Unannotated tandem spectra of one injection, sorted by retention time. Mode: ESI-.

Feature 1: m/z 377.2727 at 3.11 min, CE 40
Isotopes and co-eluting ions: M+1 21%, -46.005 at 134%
> 25 %: 301.7974,281.2481,301.3611,279.9861,108.1347

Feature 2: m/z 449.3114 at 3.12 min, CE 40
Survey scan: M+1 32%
> 25 %: 59.0125 | 5–25 %: 301.8003,292.9744,407.4150,65.9566

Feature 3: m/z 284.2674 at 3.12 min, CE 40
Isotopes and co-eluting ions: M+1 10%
> 25 %: 284.2674 | ≤ 5 %: 264.0586,100.0654,71.0654,117.8886,81.9383,71.0701

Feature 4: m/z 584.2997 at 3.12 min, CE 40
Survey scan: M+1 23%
> 25 %: 312.2903 | 5–25 %: 116.9949,301.7919,144.9897,312.3283,164.9966,174.9981,316.1265,323.7834,85.0881,258.9873,102.0148 | ≤ 5 %: 65.8918,95.8938,373.7805,93.0353

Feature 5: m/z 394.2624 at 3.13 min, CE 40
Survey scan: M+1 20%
> 25 %: 61.9871 | 5–25 %: 301.7932,59.5395,83.8595,50.3018,105.4796,143.6115,52.0112,252.4769,140.3666,132.3026,246.3722

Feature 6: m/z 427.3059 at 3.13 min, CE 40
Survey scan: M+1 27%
> 25 %: 301.7948,305.0451,191.8644,80.0426,194.9199

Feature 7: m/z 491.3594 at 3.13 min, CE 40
> 25 %: 301.7930,312.0739,169.9854,126.8778

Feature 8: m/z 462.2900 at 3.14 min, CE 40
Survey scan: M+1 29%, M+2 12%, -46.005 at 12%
> 25 %: 462.2846,121.9539,311.2953 | 5–25 %: 301.8091,301.7700,197.0076,205.1275,241.9334,76.8973

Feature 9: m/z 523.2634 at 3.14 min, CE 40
> 25 %: 96.9589,465.3034,523.2595,391.2357 | 5–25 %: 301.7974

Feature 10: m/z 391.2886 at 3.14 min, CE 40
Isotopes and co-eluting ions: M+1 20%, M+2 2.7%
> 25 %: 59.0125 | ≤ 5 %: 301.7783

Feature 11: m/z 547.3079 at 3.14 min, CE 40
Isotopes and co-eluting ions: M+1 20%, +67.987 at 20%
> 25 %: 465.3046,96.9589 | 5–25 %: 301.8038,195.2451,67.9317

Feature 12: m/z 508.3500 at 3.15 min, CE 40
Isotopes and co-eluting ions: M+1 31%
> 25 %: 61.9872,301.8028,249.0388,402.1681 | 5–25 %: 54.9618,99.9541

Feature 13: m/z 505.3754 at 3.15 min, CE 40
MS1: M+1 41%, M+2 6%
> 25 %: 59.0124 | 5–25 %: 301.8026,327.3228,394.9213

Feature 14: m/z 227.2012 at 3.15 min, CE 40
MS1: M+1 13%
> 25 %: 227.2011 | 5–25 %: 57.0335 | ≤ 5 %: 53.0500,157.0140

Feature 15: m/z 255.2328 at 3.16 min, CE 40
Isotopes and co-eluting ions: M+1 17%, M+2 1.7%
> 25 %: 255.2328 | ≤ 5 %: 255.1700

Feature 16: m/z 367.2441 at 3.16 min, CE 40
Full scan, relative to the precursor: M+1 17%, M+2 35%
> 25 %: 301.8106,301.7690,313.1710,256.8961,61.9231

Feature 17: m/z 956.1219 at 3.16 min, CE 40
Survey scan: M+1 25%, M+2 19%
> 25 %: 301.7896,391.0019,154.1508,147.0220,301.8293,105.8558,340.7585

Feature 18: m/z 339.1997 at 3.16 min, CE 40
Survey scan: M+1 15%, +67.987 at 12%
> 25 %: 339.1995,183.0110 | 5–25 %: 259.7313,301.7867,196.1241

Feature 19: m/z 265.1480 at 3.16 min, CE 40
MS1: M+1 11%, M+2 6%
> 25 %: 96.9589,265.1478 | ≤ 5 %: 202.6581,104.4079,122.6818,90.3920,144.4302,54.2725

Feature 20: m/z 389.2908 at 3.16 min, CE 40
> 25 %: 307.2639,59.0125 | 5–25 %: 301.7936

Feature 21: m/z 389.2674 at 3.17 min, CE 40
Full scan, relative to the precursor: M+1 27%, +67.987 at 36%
> 25 %: 307.2649,59.0125,301.7933 | 5–25 %: 389.2661,242.1685,379.4678,58.0560

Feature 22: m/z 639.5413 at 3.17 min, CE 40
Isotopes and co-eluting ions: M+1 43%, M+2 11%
> 25 %: 307.2642 | 5–25 %: 301.7950,219.1067,82.0337

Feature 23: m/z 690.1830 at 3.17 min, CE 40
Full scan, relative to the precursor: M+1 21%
> 25 %: 255.2331,580.2172 | 5–25 %: 301.7735,301.8135,61.9869,628.7775,53.0786

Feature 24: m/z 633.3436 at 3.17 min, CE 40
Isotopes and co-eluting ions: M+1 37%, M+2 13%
> 25 %: 61.9871 | 5–25 %: 173.5188

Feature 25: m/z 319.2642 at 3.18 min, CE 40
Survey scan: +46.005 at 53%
> 25 %: 319.2639,301.7966 | 5–25 %: 166.9561,137.9933,137.0029

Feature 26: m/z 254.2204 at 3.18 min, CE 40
> 25 %: 254.2202 | 5–25 %: 66.0922,128.5527,105.4949,51.5119,67.6314,89.4703,56.8956,82.2873

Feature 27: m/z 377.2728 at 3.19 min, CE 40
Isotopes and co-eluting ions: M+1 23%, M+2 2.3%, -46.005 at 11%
> 25 %: 61.9870,88.7204,77.6344,67.3895,115.7287,95.8463,53.6047,64.6071,168.7079

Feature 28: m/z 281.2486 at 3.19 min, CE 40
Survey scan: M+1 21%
> 25 %: 281.2485 | ≤ 5 %: 281.3417

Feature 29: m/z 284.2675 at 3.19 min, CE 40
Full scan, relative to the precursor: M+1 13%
> 25 %: 284.2675 | ≤ 5 %: 91.8380,124.2710,66.7514,92.7096,52.4271,87.5118,92.1344

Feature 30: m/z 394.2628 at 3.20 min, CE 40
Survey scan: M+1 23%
> 25 %: 61.9870 | 5–25 %: 59.0127,301.7774,54.0358,341.9426,277.1073

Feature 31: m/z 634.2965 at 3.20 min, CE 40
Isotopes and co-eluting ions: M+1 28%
> 25 %: 312.2912,61.9870 | 5–25 %: 214.9938,301.7922,166.9915,571.0947,222.8561,196.0916,137.9233

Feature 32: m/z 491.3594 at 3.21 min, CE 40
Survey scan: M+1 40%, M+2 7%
> 25 %: 301.7967,401.7899,310.7429,126.9804

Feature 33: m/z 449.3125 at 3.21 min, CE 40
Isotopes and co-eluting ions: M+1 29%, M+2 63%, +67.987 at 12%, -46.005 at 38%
> 25 %: 301.8003,322.2325,440.7388,163.8435,241.8087,134.1649

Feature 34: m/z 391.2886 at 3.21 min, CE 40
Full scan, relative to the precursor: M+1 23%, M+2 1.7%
> 25 %: 59.0125

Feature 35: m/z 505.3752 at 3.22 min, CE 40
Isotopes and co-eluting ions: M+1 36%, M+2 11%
> 25 %: 59.0125 | 5–25 %: 301.7721,445.3556,251.0857,50.0532

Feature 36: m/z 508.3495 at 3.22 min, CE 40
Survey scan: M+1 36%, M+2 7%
> 25 %: 61.9870 | 5–25 %: 305.3223,301.7633,165.1296,356.3656,50.9296

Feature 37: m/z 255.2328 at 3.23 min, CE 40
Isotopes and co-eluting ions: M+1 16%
> 25 %: 255.2328 | ≤ 5 %: 255.2984

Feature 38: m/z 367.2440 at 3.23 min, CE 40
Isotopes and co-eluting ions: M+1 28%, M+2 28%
> 25 %: 301.7824,300.0157,254.7370,69.0439,79.1124

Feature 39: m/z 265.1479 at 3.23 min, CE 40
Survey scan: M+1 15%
> 25 %: 96.9588,265.1479 | ≤ 5 %: 217.4416,255.4991,54.5698,200.9700,105.5285

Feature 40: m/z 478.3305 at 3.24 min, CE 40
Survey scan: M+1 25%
> 25 %: 78.9578,478.3300 | 5–25 %: 196.0370,301.7965,140.0110,121.9995,223.2542,92.9159

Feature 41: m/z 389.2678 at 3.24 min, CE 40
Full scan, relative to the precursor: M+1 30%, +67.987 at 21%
> 25 %: 307.2641,59.0125,389.2683 | 5–25 %: 301.8060,139.8302,303.3393,301.7734,94.9432,61.9873

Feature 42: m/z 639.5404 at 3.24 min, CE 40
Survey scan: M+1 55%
> 25 %: 307.2639 | 5–25 %: 301.7785,61.9873,301.8160,374.3074,62.9565,245.8576,82.0843,86.0283

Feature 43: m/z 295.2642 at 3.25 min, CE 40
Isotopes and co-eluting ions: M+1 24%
> 25 %: 295.2639 | ≤ 5 %: 73.3489,138.7071,63.1367,268.7369

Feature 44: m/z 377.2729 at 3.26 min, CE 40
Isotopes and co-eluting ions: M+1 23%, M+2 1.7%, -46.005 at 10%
> 25 %: 301.7725,99.1322,89.9237,63.0269,53.9147,71.0505,99.9027

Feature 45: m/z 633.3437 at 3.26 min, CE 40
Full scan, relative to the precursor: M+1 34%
> 25 %: 61.9870 | 5–25 %: 50.1686,301.7755,106.5272,136.8271

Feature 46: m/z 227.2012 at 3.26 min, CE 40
> 25 %: 227.2016 | 5–25 %: 91.9731,57.0335 | ≤ 5 %: 55.0740

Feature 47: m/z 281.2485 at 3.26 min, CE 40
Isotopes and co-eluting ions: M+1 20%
> 25 %: 281.2484 | ≤ 5 %: 281.1740,281.3437

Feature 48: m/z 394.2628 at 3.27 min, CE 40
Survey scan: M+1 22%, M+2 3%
> 25 %: 61.9871 | 5–25 %: 59.0127,301.8121,301.7774,157.1296,333.2147,262.8166,59.0649,158.0670

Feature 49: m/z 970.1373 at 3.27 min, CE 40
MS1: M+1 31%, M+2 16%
> 25 %: 941.3353,265.1080,562.7918,285.8801,134.1344

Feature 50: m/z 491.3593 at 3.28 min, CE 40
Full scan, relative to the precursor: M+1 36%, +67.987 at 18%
> 25 %: 301.8078,301.7684,216.1652,216.8262,437.9192,465.7675

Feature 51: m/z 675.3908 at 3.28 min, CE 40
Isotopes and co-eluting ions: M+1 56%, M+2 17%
> 25 %: 61.9870 | 5–25 %: 301.8100,301.7729,604.8823,166.8536

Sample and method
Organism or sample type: Homo sapiens; Rickettsia parkeri
Mass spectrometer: Thermo Q Exactive HF hybrid Orbitrap
Sample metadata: time: 4 days; strain: A549; material: A549 cells; treatment: Rickettsia parkeri infection
Study: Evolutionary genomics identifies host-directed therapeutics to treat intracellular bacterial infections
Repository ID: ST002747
